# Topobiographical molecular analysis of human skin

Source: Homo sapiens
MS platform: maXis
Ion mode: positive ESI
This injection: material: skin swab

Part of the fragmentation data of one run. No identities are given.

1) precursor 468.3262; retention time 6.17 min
peak_list:
- [155.1157, 8]
- [177.1254, 8]
- [187.1487, 8]
- [188.1018, 8]
- [227.2007, 100]
- [228.2099, 12]
- [230.1059, 11]
- [399.1778, 9]
- [444.1354, 10]
- [459.8062, 15]
- [460.3080, 22]
- [460.8004, 18]
- [462.2842, 26]
- [462.7867, 14]

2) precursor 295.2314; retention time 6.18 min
peak_list:
- [121.1013, 12]
- [133.0996, 13]
- [151.1138, 26]
- [153.0886, 11]
- [161.1341, 16]
- [163.1486, 11]
- [199.1484, 11]
- [241.1911, 17]
- [249.2199, 11]
- [257.2510, 12]
- [277.2160, 100]
- [278.2216, 28]
- [279.2287, 15]
- [293.2100, 13]

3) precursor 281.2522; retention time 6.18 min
peak_list:
- [97.1005, 40]
- [135.1175, 44]
- [147.1185, 35]
- [149.1299, 100]
- [161.1320, 54]
- [165.1290, 52]
- [207.1712, 50]
- [235.2035, 33]
- [237.2247, 68]
- [245.2252, 92]
- [247.2408, 40]
- [261.2205, 38]
- [263.2369, 55]
- [279.2322, 33]

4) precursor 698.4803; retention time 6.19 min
peak_list:
- [137.0564, 6]
- [163.0752, 9]
- [227.1992, 100]
- [228.2018, 17]
- [305.1561, 9]
- [337.1041, 8]
- [365.1332, 9]
- [399.1774, 18]
- [400.1846, 12]
- [403.2947, 6]
- [503.2497, 6]
- [681.4387, 39]
- [682.4507, 22]
- [695.4140, 7]

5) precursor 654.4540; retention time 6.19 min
peak_list:
- [138.0848, 10]
- [171.0269, 9]
- [188.1127, 11]
- [227.2010, 100]
- [228.2042, 25]
- [240.0641, 9]
- [281.9164, 10]
- [337.1040, 16]
- [338.0977, 14]
- [629.4103, 13]
- [637.4146, 56]
- [638.4147, 26]
- [652.3959, 14]
- [654.4454, 59]

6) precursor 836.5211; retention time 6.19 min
peak_list:
- [121.1013, 89]
- [146.1083, 100]
- [155.0662, 82]
- [170.0274, 82]
- [183.1235, 89]
- [235.1120, 71]
- [277.1068, 86]
- [317.1140, 79]
- [399.1817, 75]
- [608.4542, 71]
- [635.3176, 82]
- [639.2346, 71]
- [673.3359, 75]
- [832.5543, 93]

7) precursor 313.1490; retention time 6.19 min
peak_list:
- [91.0548, 33]
- [92.0575, 9]
- [105.0307, 8]
- [149.0234, 100]
- [149.0606, 20]
- [150.0262, 13]
- [177.0884, 8]
- [189.0847, 6]
- [213.1553, 6]
- [237.2140, 6]
- [245.2299, 8]
- [263.2358, 8]
- [279.2356, 8]
- [311.1974, 10]

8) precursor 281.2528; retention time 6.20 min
peak_list:
- [109.1022, 29]
- [123.1157, 34]
- [125.0997, 32]
- [135.1168, 35]
- [137.1320, 44]
- [161.1317, 42]
- [163.1489, 34]
- [165.1258, 35]
- [175.1479, 31]
- [193.1599, 34]
- [219.2130, 34]
- [245.2259, 100]
- [263.2336, 58]
- [264.2449, 52]

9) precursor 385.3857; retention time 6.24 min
peak_list:
- [227.1959, 2]
- [324.3253, 100]
- [325.3285, 17]
- [326.3249, 3]

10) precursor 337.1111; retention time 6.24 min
peak_list:
- [95.9640, 40]
- [136.0482, 47]
- [141.0088, 44]
- [193.1249, 47]
- [217.8954, 42]
- [255.1018, 55]
- [275.1181, 60]
- [291.1266, 62]
- [311.1328, 51]
- [314.1412, 64]
- [316.1429, 100]
- [322.2506, 47]
- [335.1209, 56]
- [335.1729, 67]

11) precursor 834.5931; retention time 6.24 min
peak_list:
- [177.1139, 16]
- [227.2019, 100]
- [228.2071, 13]
- [229.2021, 13]
- [327.1766, 13]
- [341.2662, 28]
- [342.2679, 11]
- [417.2665, 14]
- [421.2270, 28]
- [422.2276, 13]
- [443.2054, 50]
- [444.2103, 22]
- [817.5505, 12]
- [832.8455, 13]

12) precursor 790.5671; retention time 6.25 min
peak_list:
- [200.0293, 6]
- [227.1999, 100]
- [228.2045, 38]
- [341.2655, 8]
- [345.1827, 7]
- [421.2185, 11]
- [443.2035, 32]
- [444.2056, 10]
- [445.2039, 8]
- [694.4268, 7]
- [773.5192, 17]
- [774.5372, 15]
- [788.0459, 7]
- [788.5283, 8]

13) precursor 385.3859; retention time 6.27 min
peak_list:
- [160.1225, 2]
- [164.0584, 2]
- [187.0180, 3]
- [258.1861, 2]
- [267.1141, 3]
- [281.2110, 2]
- [324.2233, 3]
- [324.3263, 100]
- [325.3288, 32]
- [327.1403, 2]
- [367.3729, 3]
- [383.2031, 23]
- [383.2755, 3]

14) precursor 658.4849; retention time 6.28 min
peak_list:
- [133.0829, 9]
- [135.0426, 9]
- [177.1120, 10]
- [227.2017, 100]
- [228.2029, 26]
- [255.2269, 10]
- [359.2773, 10]
- [365.1374, 7]
- [383.2032, 22]
- [384.2054, 7]
- [641.4465, 41]
- [642.4472, 15]
- [643.4498, 8]
- [656.4948, 15]

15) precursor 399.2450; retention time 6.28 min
peak_list:
- [133.0860, 45]
- [151.0975, 99]
- [152.1027, 10]
- [213.2205, 15]
- [221.1353, 9]
- [221.9609, 11]
- [227.0923, 12]
- [238.1456, 9]
- [257.2433, 15]
- [258.2519, 9]
- [319.2238, 11]
- [319.2828, 100]
- [320.2889, 38]
- [397.2873, 11]

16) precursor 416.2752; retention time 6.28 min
peak_list:
- [133.0846, 5]
- [141.1110, 7]
- [144.1015, 4]
- [151.0965, 16]
- [199.1302, 3]
- [213.1494, 4]
- [309.1873, 4]
- [319.2839, 100]
- [320.2890, 15]
- [321.2972, 6]
- [336.3013, 3]
- [396.3052, 4]
- [414.2728, 5]
- [414.3375, 4]

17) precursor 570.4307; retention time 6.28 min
peak_list:
- [133.0868, 11]
- [149.0224, 8]
- [205.0861, 8]
- [221.1384, 5]
- [227.2002, 100]
- [228.2029, 26]
- [229.2040, 5]
- [265.1653, 5]
- [279.1590, 6]
- [293.2087, 4]
- [301.1407, 6]
- [553.3947, 31]
- [554.3954, 9]
- [555.3940, 4]

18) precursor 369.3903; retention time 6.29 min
peak_list:
- [95.0856, 12]
- [123.1158, 8]
- [163.0769, 9]
- [191.1021, 10]
- [225.0909, 9]
- [230.2445, 9]
- [268.2675, 10]
- [324.3249, 100]
- [325.3267, 38]
- [328.1263, 9]
- [346.2117, 15]
- [355.0665, 9]
- [367.1008, 13]
- [367.1441, 11]

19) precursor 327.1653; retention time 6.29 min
peak_list:
- [105.0691, 16]
- [119.0859, 6]
- [135.0456, 11]
- [136.0503, 7]
- [146.0707, 12]
- [161.0957, 100]
- [162.0989, 9]
- [191.1928, 7]
- [217.1972, 13]
- [267.2018, 8]
- [285.2823, 18]
- [324.3379, 7]
- [325.1655, 7]
- [325.3315, 7]

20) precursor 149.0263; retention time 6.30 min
peak_list:
- [105.0319, 5]
- [121.0285, 11]
- [130.0107, 7]
- [147.1147, 7]
- [149.0224, 100]

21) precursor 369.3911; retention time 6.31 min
peak_list:
- [107.0854, 3]
- [109.0989, 4]
- [135.1128, 5]
- [147.1171, 3]
- [177.0856, 4]
- [227.1281, 4]
- [230.2053, 5]
- [263.2388, 3]
- [324.3262, 100]
- [325.3284, 17]
- [326.3253, 12]
- [327.1991, 7]
- [345.2165, 5]
- [351.1512, 6]

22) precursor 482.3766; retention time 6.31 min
peak_list:
- [177.1123, 10]
- [225.1565, 9]
- [227.1998, 100]
- [228.2018, 11]
- [229.2033, 6]
- [243.1612, 7]
- [259.1589, 8]
- [261.1777, 9]
- [265.1681, 6]
- [291.1572, 6]
- [349.1831, 6]
- [465.3426, 16]
- [480.3781, 9]
- [482.3748, 6]

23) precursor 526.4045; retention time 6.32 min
peak_list:
- [117.0929, 10]
- [119.0902, 11]
- [135.1227, 11]
- [177.1115, 14]
- [227.2015, 100]
- [228.2073, 18]
- [239.1489, 14]
- [255.2336, 16]
- [263.1528, 10]
- [385.3046, 13]
- [455.2474, 10]
- [487.2215, 13]
- [509.3640, 24]
- [510.3638, 19]

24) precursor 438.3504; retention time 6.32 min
peak_list:
- [133.0900, 5]
- [155.0042, 5]
- [169.0798, 5]
- [185.9673, 5]
- [191.0966, 5]
- [227.2012, 100]
- [228.0265, 5]
- [228.2062, 11]
- [239.1438, 7]
- [240.9550, 7]
- [265.1681, 6]
- [371.1935, 6]
- [406.2873, 6]
- [421.3145, 17]

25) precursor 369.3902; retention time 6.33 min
peak_list:
- [101.0625, 4]
- [105.0667, 4]
- [109.0997, 4]
- [141.0063, 5]
- [232.1127, 4]
- [268.2623, 4]
- [297.1038, 4]
- [297.1861, 4]
- [309.2190, 4]
- [324.3268, 100]
- [325.3306, 34]
- [327.1974, 6]
- [345.2099, 5]
- [355.2727, 5]

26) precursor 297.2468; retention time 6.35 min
peak_list:
- [93.0705, 7]
- [121.1007, 12]
- [141.1220, 7]
- [169.1565, 33]
- [183.1376, 100]
- [184.1399, 14]
- [219.2138, 8]
- [233.2244, 12]
- [251.2375, 44]
- [252.2412, 14]
- [261.2186, 12]
- [279.2309, 23]
- [280.2338, 7]
- [297.2429, 8]

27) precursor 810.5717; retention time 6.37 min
peak_list:
- [133.0882, 100]
- [147.0802, 55]
- [168.1144, 57]
- [194.1263, 59]
- [227.2138, 55]
- [247.2101, 77]
- [250.2113, 50]
- [283.2615, 82]
- [291.2388, 82]
- [349.1701, 52]
- [441.2899, 52]
- [499.1724, 57]
- [654.8611, 52]
- [804.0263, 52]

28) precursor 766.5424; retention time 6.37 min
peak_list:
- [111.9603, 9]
- [119.0860, 10]
- [123.1167, 10]
- [165.0933, 9]
- [168.1118, 9]
- [177.1216, 9]
- [221.1397, 9]
- [285.1516, 10]
- [308.7088, 9]
- [471.3112, 9]
- [471.3524, 11]
- [749.5194, 16]
- [760.9790, 9]
- [766.5323, 100]

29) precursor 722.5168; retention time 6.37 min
peak_list:
- [109.0615, 43]
- [117.0660, 42]
- [126.0625, 45]
- [129.0551, 45]
- [177.1060, 47]
- [263.1841, 47]
- [335.2559, 66]
- [365.1393, 49]
- [379.1491, 72]
- [380.1564, 60]
- [414.2771, 43]
- [427.2617, 43]
- [705.4819, 83]
- [706.4765, 100]

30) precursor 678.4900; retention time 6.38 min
peak_list:
- [133.0875, 56]
- [159.1153, 23]
- [255.2285, 33]
- [291.2246, 32]
- [337.1003, 74]
- [365.1361, 87]
- [366.1406, 48]
- [379.1538, 55]
- [380.1458, 26]
- [381.1518, 23]
- [449.3196, 27]
- [582.8644, 30]
- [661.4514, 100]
- [662.4602, 35]

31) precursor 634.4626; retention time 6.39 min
peak_list:
- [135.9970, 23]
- [287.1781, 25]
- [319.2260, 72]
- [320.2215, 41]
- [334.2357, 25]
- [335.1830, 33]
- [337.1017, 100]
- [338.1066, 51]
- [339.1590, 31]
- [339.2244, 31]
- [491.2850, 28]
- [617.4269, 97]
- [618.4309, 30]
- [631.4164, 28]

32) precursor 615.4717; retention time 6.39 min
peak_list:
- [116.0550, 4]
- [133.0880, 4]
- [159.1203, 4]
- [273.1526, 4]
- [279.1623, 5]
- [280.1597, 5]
- [288.1695, 4]
- [319.2245, 100]
- [320.2267, 18]
- [353.2033, 4]
- [582.3701, 4]
- [601.2320, 5]
- [611.3310, 5]
- [613.3906, 13]

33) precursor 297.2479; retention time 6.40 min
peak_list:
- [123.1162, 13]
- [135.1172, 21]
- [137.1319, 14]
- [153.0911, 19]
- [153.1277, 74]
- [161.0963, 19]
- [169.1589, 14]
- [177.1618, 11]
- [209.1541, 11]
- [233.2256, 19]
- [251.2363, 28]
- [261.2206, 31]
- [279.2315, 100]
- [280.2367, 28]

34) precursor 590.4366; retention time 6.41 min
peak_list:
- [121.0640, 9]
- [135.1175, 10]
- [147.1244, 11]
- [168.1015, 9]
- [191.1482, 11]
- [209.1196, 12]
- [265.1619, 13]
- [296.1280, 10]
- [319.2192, 14]
- [337.1807, 9]
- [447.2569, 22]
- [573.3977, 100]
- [574.3975, 21]
- [587.5057, 9]

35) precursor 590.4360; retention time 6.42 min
peak_list:
- [121.0646, 12]
- [133.0863, 16]
- [165.0935, 12]
- [177.1118, 35]
- [247.2060, 10]
- [265.1653, 12]
- [291.2324, 19]
- [317.2461, 11]
- [339.1625, 11]
- [442.3181, 9]
- [447.2602, 28]
- [573.4007, 100]
- [574.4061, 43]
- [575.4088, 14]

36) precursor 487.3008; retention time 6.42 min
peak_list:
- [133.0865, 14]
- [169.1948, 8]
- [177.1119, 8]
- [195.1245, 5]
- [221.1376, 5]
- [239.1479, 28]
- [257.2470, 9]
- [301.2707, 5]
- [333.0962, 5]
- [363.3110, 6]
- [407.3365, 100]
- [408.3383, 18]
- [446.2334, 7]
- [485.2838, 10]

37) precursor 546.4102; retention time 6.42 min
peak_list:
- [121.0656, 19]
- [177.1138, 18]
- [188.1019, 13]
- [253.1431, 16]
- [291.2344, 27]
- [317.2486, 17]
- [335.2527, 18]
- [403.2331, 69]
- [463.2492, 15]
- [465.2556, 16]
- [479.1964, 16]
- [529.3748, 100]
- [530.3781, 53]
- [531.3812, 20]

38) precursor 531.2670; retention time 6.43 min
peak_list:
- [121.1013, 25]
- [133.0853, 100]
- [143.1058, 31]
- [146.0942, 30]
- [177.1135, 42]
- [178.1138, 44]
- [217.1213, 36]
- [287.9268, 42]
- [291.1575, 26]
- [291.2356, 35]
- [403.2407, 44]
- [475.2952, 26]
- [497.3560, 35]
- [529.3634, 84]

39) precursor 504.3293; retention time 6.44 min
peak_list:
- [133.0867, 6]
- [177.1115, 8]
- [221.1372, 4]
- [239.1494, 8]
- [359.2059, 16]
- [360.2114, 5]
- [407.3374, 100]
- [408.3401, 33]
- [409.3434, 5]
- [424.3618, 43]
- [425.3655, 10]
- [485.3470, 29]
- [486.3475, 7]
- [502.3720, 11]

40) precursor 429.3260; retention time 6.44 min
peak_list:
- [102.0643, 49]
- [132.0362, 63]
- [144.0730, 49]
- [169.1031, 56]
- [191.1846, 51]
- [199.1247, 56]
- [203.1454, 51]
- [227.2017, 58]
- [245.1550, 53]
- [324.3286, 100]
- [335.7001, 63]
- [365.3220, 56]
- [366.2878, 51]
- [373.1497, 56]

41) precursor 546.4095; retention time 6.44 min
peak_list:
- [119.0469, 7]
- [121.0642, 10]
- [177.1112, 17]
- [253.1465, 9]
- [265.1662, 10]
- [271.1619, 9]
- [291.2342, 15]
- [311.7131, 7]
- [335.2615, 7]
- [403.2291, 28]
- [404.2413, 22]
- [468.3929, 12]
- [529.3734, 100]
- [530.3760, 50]

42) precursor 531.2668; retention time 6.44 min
peak_list:
- [119.0859, 27]
- [167.1045, 31]
- [175.0964, 28]
- [191.1131, 31]
- [209.1158, 30]
- [246.1410, 28]
- [291.2278, 31]
- [363.2539, 29]
- [385.2594, 31]
- [428.2731, 31]
- [451.3068, 29]
- [453.2899, 29]
- [529.0328, 37]
- [529.3535, 100]

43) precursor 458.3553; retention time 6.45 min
peak_list:
- [122.0693, 14]
- [133.0883, 15]
- [165.0909, 14]
- [177.1133, 14]
- [209.1165, 13]
- [227.1289, 15]
- [291.2327, 14]
- [315.1796, 100]
- [316.1831, 15]
- [441.3210, 90]
- [441.4052, 8]
- [442.3217, 14]
- [443.3208, 13]
- [456.3204, 17]

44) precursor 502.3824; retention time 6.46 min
peak_list:
- [133.0849, 32]
- [177.1116, 14]
- [291.2292, 12]
- [335.2539, 13]
- [359.2039, 40]
- [360.2097, 11]
- [407.3358, 96]
- [408.3372, 29]
- [424.3629, 21]
- [425.3634, 11]
- [485.3458, 100]
- [486.3510, 25]
- [487.3487, 16]
- [502.3760, 38]

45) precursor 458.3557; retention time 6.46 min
peak_list:
- [133.0875, 15]
- [165.0907, 16]
- [177.1111, 9]
- [209.1209, 18]
- [227.1305, 6]
- [241.1506, 8]
- [291.2300, 6]
- [292.2370, 7]
- [315.1810, 100]
- [316.1840, 31]
- [441.3218, 37]
- [442.3255, 9]
- [443.3150, 7]
- [458.3510, 8]

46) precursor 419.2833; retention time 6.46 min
peak_list:
- [101.0604, 45]
- [105.0383, 45]
- [117.0896, 46]
- [128.0640, 43]
- [133.0845, 61]
- [143.0391, 48]
- [163.0735, 100]
- [171.0690, 41]
- [171.1178, 64]
- [198.9900, 57]
- [243.1728, 43]
- [288.0682, 43]
- [397.2295, 43]
- [417.3311, 45]

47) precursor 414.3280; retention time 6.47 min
peak_list:
- [85.0992, 7]
- [127.1499, 8]
- [163.0783, 10]
- [165.0905, 13]
- [181.1245, 7]
- [190.1660, 7]
- [209.1184, 11]
- [247.2012, 8]
- [271.1536, 100]
- [272.1588, 21]
- [273.1591, 11]
- [335.2011, 7]
- [397.2936, 35]
- [398.3083, 11]

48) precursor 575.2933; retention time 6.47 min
peak_list:
- [105.0314, 39]
- [142.9397, 100]
- [163.0760, 35]
- [177.1147, 33]
- [239.0872, 43]
- [243.1219, 42]
- [287.1517, 43]
- [319.2079, 43]
- [337.0978, 42]
- [455.3349, 62]
- [456.3358, 39]
- [495.3268, 41]
- [564.8840, 40]
- [572.3752, 39]

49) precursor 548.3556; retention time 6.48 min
peak_list:
- [133.0861, 12]
- [277.2191, 5]
- [283.1714, 15]
- [289.2065, 5]
- [403.2354, 9]
- [451.3630, 87]
- [452.3614, 28]
- [468.3886, 100]
- [469.3929, 29]
- [470.3944, 12]
- [473.3411, 10]
- [529.3710, 20]
- [530.3680, 8]
- [546.4044, 12]

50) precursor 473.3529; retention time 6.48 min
peak_list:
- [102.0723, 59]
- [105.1176, 51]
- [121.0990, 61]
- [143.0011, 59]
- [146.0917, 56]
- [177.1138, 100]
- [199.1218, 68]
- [258.0903, 61]
- [315.2119, 56]
- [327.2051, 56]
- [419.3099, 54]
- [463.3600, 54]
- [470.2241, 54]
- [471.3081, 93]

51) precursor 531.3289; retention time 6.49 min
peak_list:
- [133.0869, 33]
- [177.1135, 15]
- [210.1185, 15]
- [221.1407, 13]
- [257.2461, 39]
- [283.1745, 34]
- [284.1786, 12]
- [301.2737, 12]
- [310.1845, 14]
- [451.3648, 100]
- [452.3637, 26]
- [453.3770, 18]
- [523.3364, 16]
- [529.3508, 38]

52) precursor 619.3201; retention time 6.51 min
peak_list:
- [142.9383, 3]
- [193.0456, 2]
- [195.0597, 2]
- [237.0723, 2]
- [239.0850, 4]
- [265.1032, 2]
- [317.2945, 2]
- [499.3614, 15]
- [500.3605, 4]
- [501.3670, 3]
- [515.3448, 7]
- [539.3513, 3]
- [617.2961, 2]
- [619.3112, 100]

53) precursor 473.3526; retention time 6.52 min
peak_list:
- [102.0703, 63]
- [103.0246, 56]
- [146.0924, 68]
- [155.1072, 100]
- [178.1127, 68]
- [215.0608, 63]
- [243.1521, 63]
- [323.7332, 59]
- [362.2272, 66]
- [373.2217, 61]
- [463.3516, 59]
- [464.3193, 93]
- [465.3266, 59]
- [471.3100, 80]

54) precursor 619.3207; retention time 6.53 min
peak_list:
- [142.9387, 35]
- [195.0603, 17]
- [221.0773, 11]
- [239.0854, 16]
- [265.1020, 16]
- [283.1117, 14]
- [309.1303, 11]
- [319.2221, 15]
- [499.3596, 100]
- [500.3654, 27]
- [515.3555, 18]
- [516.3471, 11]
- [539.3489, 17]
- [617.2941, 16]

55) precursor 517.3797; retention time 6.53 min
peak_list:
- [127.1478, 84]
- [133.0872, 100]
- [155.0984, 71]
- [188.1154, 90]
- [221.1381, 84]
- [232.1278, 95]
- [235.1759, 66]
- [276.2006, 66]
- [327.2483, 74]
- [481.3409, 87]
- [500.2864, 68]
- [508.8300, 74]
- [510.8540, 68]
- [515.3518, 84]

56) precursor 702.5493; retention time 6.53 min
peak_list:
- [149.1328, 32]
- [166.0943, 31]
- [185.0981, 31]
- [271.2666, 31]
- [310.1951, 31]
- [365.1374, 47]
- [366.1357, 33]
- [500.3842, 37]
- [596.4060, 33]
- [605.4235, 39]
- [619.3134, 63]
- [663.0931, 33]
- [685.5079, 100]
- [686.5089, 78]

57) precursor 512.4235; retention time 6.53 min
peak_list:
- [107.9701, 22]
- [141.1149, 22]
- [173.1551, 29]
- [177.1129, 24]
- [213.1611, 22]
- [221.1384, 41]
- [257.2423, 31]
- [327.1997, 100]
- [495.3318, 28]
- [495.3893, 91]
- [496.3931, 55]
- [505.8694, 24]
- [509.3166, 46]
- [512.4171, 47]

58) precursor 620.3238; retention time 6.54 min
peak_list:
- [142.9380, 37]
- [151.0314, 18]
- [237.0715, 29]
- [239.0845, 29]
- [265.1017, 43]
- [283.1137, 17]
- [287.1462, 25]
- [319.2234, 24]
- [499.3587, 100]
- [500.3679, 64]
- [501.3605, 20]
- [515.3594, 39]
- [539.3594, 19]
- [539.4155, 22]

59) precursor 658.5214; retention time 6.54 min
peak_list:
- [133.0845, 8]
- [177.1115, 7]
- [271.2645, 6]
- [277.0878, 7]
- [365.1323, 6]
- [543.3862, 13]
- [561.3967, 100]
- [562.4042, 42]
- [563.4062, 12]
- [577.3695, 6]
- [578.3654, 7]
- [641.4855, 20]
- [642.4888, 8]
- [643.4834, 7]

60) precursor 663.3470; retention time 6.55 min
peak_list:
- [133.0853, 15]
- [142.9396, 20]
- [151.0338, 11]
- [239.0860, 30]
- [265.1070, 15]
- [283.1111, 12]
- [309.1286, 24]
- [363.2464, 11]
- [365.1387, 27]
- [543.3885, 100]
- [544.3884, 51]
- [561.3915, 13]
- [583.3774, 17]
- [660.5092, 13]

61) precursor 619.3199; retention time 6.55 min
peak_list:
- [133.0870, 51]
- [142.9395, 46]
- [144.9328, 36]
- [195.0636, 66]
- [265.1632, 34]
- [287.1432, 40]
- [499.3582, 100]
- [500.3641, 47]
- [515.3436, 30]
- [539.3539, 34]
- [539.4153, 93]
- [540.4207, 40]
- [615.4863, 47]
- [616.4767, 48]

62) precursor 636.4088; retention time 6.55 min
peak_list:
- [133.0845, 6]
- [177.1121, 4]
- [301.2693, 4]
- [337.1011, 4]
- [539.4146, 22]
- [540.4132, 10]
- [541.4155, 6]
- [556.4404, 100]
- [557.4432, 31]
- [558.4441, 6]
- [559.4455, 3]
- [561.3934, 24]
- [633.4156, 8]
- [634.4386, 4]

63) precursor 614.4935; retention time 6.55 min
peak_list:
- [133.0845, 28]
- [177.1125, 34]
- [189.0451, 28]
- [221.1360, 23]
- [231.1958, 17]
- [283.1762, 18]
- [301.2717, 17]
- [355.2290, 17]
- [401.2578, 16]
- [415.2531, 17]
- [499.3624, 16]
- [539.4113, 28]
- [597.4543, 100]
- [598.4662, 34]

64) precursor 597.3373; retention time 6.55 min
peak_list:
- [177.1105, 12]
- [190.8714, 8]
- [231.1868, 12]
- [309.1875, 9]
- [315.2897, 10]
- [398.6773, 8]
- [415.2542, 10]
- [441.3650, 8]
- [492.7773, 8]
- [512.4094, 10]
- [514.4265, 9]
- [517.3721, 100]
- [518.3741, 40]
- [595.3755, 10]

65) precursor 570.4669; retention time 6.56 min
peak_list:
- [107.0857, 15]
- [133.0840, 25]
- [166.0918, 12]
- [175.0965, 11]
- [177.1156, 16]
- [194.1429, 10]
- [221.1329, 15]
- [271.2536, 17]
- [272.7028, 11]
- [315.2940, 11]
- [353.2072, 11]
- [371.2293, 37]
- [553.4304, 100]
- [554.4292, 27]

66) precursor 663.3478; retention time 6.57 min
peak_list:
- [142.9402, 10]
- [195.0634, 11]
- [239.0858, 20]
- [287.1433, 18]
- [309.1304, 10]
- [363.2495, 12]
- [365.1362, 20]
- [543.3863, 100]
- [544.3904, 44]
- [561.3917, 13]
- [562.4022, 12]
- [583.4432, 20]
- [584.4524, 15]
- [660.5128, 11]

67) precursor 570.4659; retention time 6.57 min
peak_list:
- [97.0988, 6]
- [133.0835, 8]
- [177.1102, 23]
- [187.1133, 7]
- [235.0754, 6]
- [261.0662, 6]
- [283.1741, 9]
- [315.2874, 10]
- [371.2302, 19]
- [387.2210, 7]
- [503.8280, 7]
- [553.4319, 51]
- [554.4354, 21]
- [570.4583, 100]

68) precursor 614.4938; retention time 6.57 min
peak_list:
- [115.0869, 16]
- [133.0874, 29]
- [177.1074, 36]
- [221.1398, 22]
- [283.1662, 16]
- [309.1386, 16]
- [315.2899, 29]
- [371.0597, 16]
- [415.2538, 34]
- [539.4109, 21]
- [553.4526, 22]
- [597.4612, 100]
- [598.4619, 31]
- [599.4600, 19]

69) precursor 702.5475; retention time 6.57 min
peak_list:
- [189.0439, 3]
- [221.1413, 3]
- [243.1630, 3]
- [277.0980, 3]
- [287.1850, 3]
- [373.1920, 3]
- [587.4127, 9]
- [605.4231, 100]
- [606.4277, 41]
- [607.4269, 13]
- [621.4005, 3]
- [685.5052, 16]
- [686.5141, 4]
- [702.5374, 61]

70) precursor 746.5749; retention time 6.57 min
peak_list:
- [111.0827, 5]
- [133.0825, 4]
- [177.1115, 5]
- [233.0709, 5]
- [269.2436, 6]
- [502.7709, 4]
- [631.4388, 17]
- [644.4826, 5]
- [649.4498, 100]
- [650.4560, 43]
- [651.4592, 9]
- [663.3401, 6]
- [664.3441, 4]
- [729.5307, 10]

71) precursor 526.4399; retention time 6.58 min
peak_list:
- [94.0744, 11]
- [107.0849, 12]
- [133.0864, 31]
- [177.1110, 21]
- [179.1314, 12]
- [199.1248, 16]
- [209.1512, 19]
- [221.1371, 22]
- [265.1629, 16]
- [327.2036, 28]
- [494.3056, 16]
- [507.3749, 18]
- [509.4047, 100]
- [510.4084, 50]

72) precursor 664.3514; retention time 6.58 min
peak_list:
- [142.9387, 22]
- [151.0375, 13]
- [239.0854, 12]
- [265.1054, 13]
- [283.1127, 13]
- [319.2263, 12]
- [327.1351, 13]
- [363.2568, 14]
- [427.3110, 13]
- [543.3872, 100]
- [544.3917, 25]
- [583.3709, 12]
- [583.4424, 81]
- [584.4352, 13]

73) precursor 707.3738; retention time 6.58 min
peak_list:
- [142.9385, 9]
- [265.0947, 8]
- [283.1098, 11]
- [363.2488, 8]
- [365.1324, 20]
- [587.4126, 100]
- [588.4169, 32]
- [605.4230, 23]
- [606.4280, 13]
- [607.4316, 18]
- [627.4673, 21]
- [628.4754, 12]
- [703.5340, 12]
- [704.5415, 16]

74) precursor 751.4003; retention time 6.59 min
peak_list:
- [142.9404, 3]
- [543.3800, 4]
- [588.4094, 3]
- [631.4401, 32]
- [632.4418, 17]
- [633.4478, 4]
- [649.4540, 5]
- [650.4535, 17]
- [651.4548, 5]
- [652.4747, 3]
- [671.4928, 3]
- [747.5696, 6]
- [748.5650, 8]
- [751.3893, 100]

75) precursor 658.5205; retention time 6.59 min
peak_list:
- [131.0694, 17]
- [133.0860, 34]
- [177.1175, 25]
- [221.1369, 17]
- [233.0704, 18]
- [271.2616, 20]
- [309.1922, 36]
- [365.1325, 17]
- [397.2419, 18]
- [543.3823, 18]
- [561.3980, 48]
- [563.3988, 17]
- [641.4857, 100]
- [642.4882, 48]

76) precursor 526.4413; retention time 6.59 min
peak_list:
- [101.8917, 7]
- [133.0876, 11]
- [177.1115, 10]
- [221.1392, 13]
- [255.2335, 7]
- [271.2640, 9]
- [271.2930, 7]
- [315.2892, 8]
- [327.2043, 22]
- [328.2015, 9]
- [413.2663, 9]
- [509.4037, 100]
- [510.4098, 25]
- [524.4150, 8]

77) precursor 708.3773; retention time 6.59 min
peak_list:
- [142.9385, 8]
- [221.1366, 8]
- [239.0892, 11]
- [257.2502, 14]
- [283.1143, 13]
- [365.1381, 14]
- [389.3445, 8]
- [543.3896, 15]
- [587.4125, 100]
- [588.4175, 42]
- [589.4245, 10]
- [607.4402, 8]
- [627.4670, 30]
- [628.4764, 20]

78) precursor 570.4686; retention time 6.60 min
peak_list:
- [113.1356, 14]
- [133.0872, 54]
- [168.1016, 14]
- [177.1096, 16]
- [204.7697, 16]
- [221.1358, 19]
- [222.9397, 16]
- [255.2303, 16]
- [265.1677, 16]
- [271.2626, 20]
- [371.2304, 64]
- [376.3135, 14]
- [553.4307, 100]
- [554.4298, 46]

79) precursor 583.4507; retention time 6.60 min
peak_list:
- [117.0953, 22]
- [133.0859, 87]
- [175.0979, 13]
- [177.1111, 70]
- [213.2220, 23]
- [221.1395, 16]
- [255.2307, 23]
- [257.2448, 28]
- [265.1654, 29]
- [301.2733, 40]
- [309.1911, 15]
- [415.2508, 23]
- [483.7936, 15]
- [583.4421, 100]

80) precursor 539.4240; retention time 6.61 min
peak_list:
- [117.0919, 25]
- [133.0867, 100]
- [169.1963, 19]
- [177.1120, 67]
- [213.2236, 31]
- [221.1397, 20]
- [249.1574, 15]
- [257.2451, 39]
- [301.2782, 15]
- [371.2263, 29]
- [407.3344, 14]
- [523.3780, 20]
- [537.3420, 17]
- [539.4171, 47]

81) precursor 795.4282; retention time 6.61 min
peak_list:
- [283.1095, 13]
- [587.4131, 11]
- [631.4290, 11]
- [675.4666, 100]
- [676.4671, 67]
- [677.4605, 10]
- [693.4691, 26]
- [694.4752, 70]
- [695.4813, 63]
- [696.4855, 16]
- [715.5136, 20]
- [716.5221, 10]
- [791.5951, 23]
- [792.5866, 15]

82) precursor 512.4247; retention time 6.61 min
peak_list:
- [133.0854, 14]
- [177.1096, 7]
- [213.2244, 5]
- [221.1409, 10]
- [257.2465, 15]
- [258.2536, 5]
- [265.1687, 5]
- [283.1759, 8]
- [301.2724, 10]
- [327.1994, 18]
- [328.2078, 7]
- [408.3434, 5]
- [495.3886, 100]
- [496.3939, 31]

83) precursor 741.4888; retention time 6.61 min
peak_list:
- [133.0816, 6]
- [199.1417, 5]
- [204.1528, 6]
- [217.1196, 8]
- [251.0833, 7]
- [269.2468, 11]
- [283.2587, 7]
- [319.2277, 7]
- [627.4672, 11]
- [644.4945, 100]
- [645.4998, 43]
- [646.4969, 10]
- [649.4480, 83]
- [729.5226, 6]

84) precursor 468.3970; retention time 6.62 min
peak_list:
- [133.0862, 17]
- [169.1938, 4]
- [177.1116, 15]
- [213.2217, 8]
- [221.1383, 10]
- [257.2479, 10]
- [283.1749, 33]
- [284.1804, 4]
- [301.2762, 8]
- [362.2217, 4]
- [407.3309, 4]
- [451.3618, 100]
- [452.3663, 26]
- [453.3676, 4]

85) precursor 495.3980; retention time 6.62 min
peak_list:
- [133.0854, 100]
- [134.0923, 15]
- [166.0879, 16]
- [177.1144, 38]
- [213.2201, 16]
- [214.2231, 16]
- [219.1236, 15]
- [221.1400, 33]
- [257.2468, 19]
- [301.2178, 14]
- [301.2711, 25]
- [327.2010, 37]
- [446.2798, 19]
- [486.3330, 15]

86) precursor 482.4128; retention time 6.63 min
peak_list:
- [125.1359, 6]
- [127.1478, 7]
- [133.0872, 8]
- [177.1148, 9]
- [221.1385, 8]
- [271.2640, 9]
- [283.1763, 27]
- [284.1774, 10]
- [316.2877, 8]
- [377.3218, 7]
- [446.2864, 6]
- [465.3771, 100]
- [466.3842, 19]
- [467.3810, 13]

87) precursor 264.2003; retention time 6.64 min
peak_list:
- [92.0453, 20]
- [109.0989, 21]
- [119.0903, 17]
- [120.0450, 65]
- [121.0531, 17]
- [137.0459, 77]
- [138.1384, 23]
- [139.0067, 17]
- [152.0709, 100]
- [153.0739, 18]
- [163.1125, 18]
- [181.1299, 21]
- [240.0702, 21]
- [261.1111, 19]

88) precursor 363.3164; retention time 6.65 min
peak_list:
- [107.0692, 13]
- [113.1351, 23]
- [117.0875, 14]
- [133.0845, 100]
- [135.0919, 17]
- [151.0982, 37]
- [162.9907, 13]
- [163.0770, 26]
- [177.1122, 82]
- [195.1237, 97]
- [210.1414, 16]
- [243.0943, 15]
- [257.2497, 14]
- [258.2565, 14]

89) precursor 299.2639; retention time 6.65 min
peak_list:
- [95.0856, 7]
- [141.1305, 12]
- [165.9790, 7]
- [170.1647, 6]
- [175.0386, 7]
- [191.1736, 6]
- [221.2241, 9]
- [235.2418, 12]
- [249.1776, 7]
- [253.2534, 7]
- [257.2518, 14]
- [258.2545, 9]
- [263.2422, 8]
- [297.2412, 100]

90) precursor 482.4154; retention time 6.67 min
peak_list:
- [113.1352, 6]
- [133.0865, 32]
- [157.0856, 6]
- [177.1127, 27]
- [209.1513, 6]
- [235.2078, 7]
- [271.2617, 13]
- [283.1757, 73]
- [284.1817, 11]
- [315.2880, 7]
- [433.7879, 6]
- [465.3775, 100]
- [466.3823, 40]
- [467.3850, 11]

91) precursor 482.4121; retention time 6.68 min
peak_list:
- [115.0741, 5]
- [117.0907, 7]
- [133.0861, 24]
- [177.1113, 9]
- [221.1400, 8]
- [239.1519, 8]
- [265.1635, 9]
- [271.2632, 17]
- [283.1753, 50]
- [284.1810, 10]
- [316.2826, 5]
- [465.3798, 100]
- [466.3827, 31]
- [467.3828, 7]
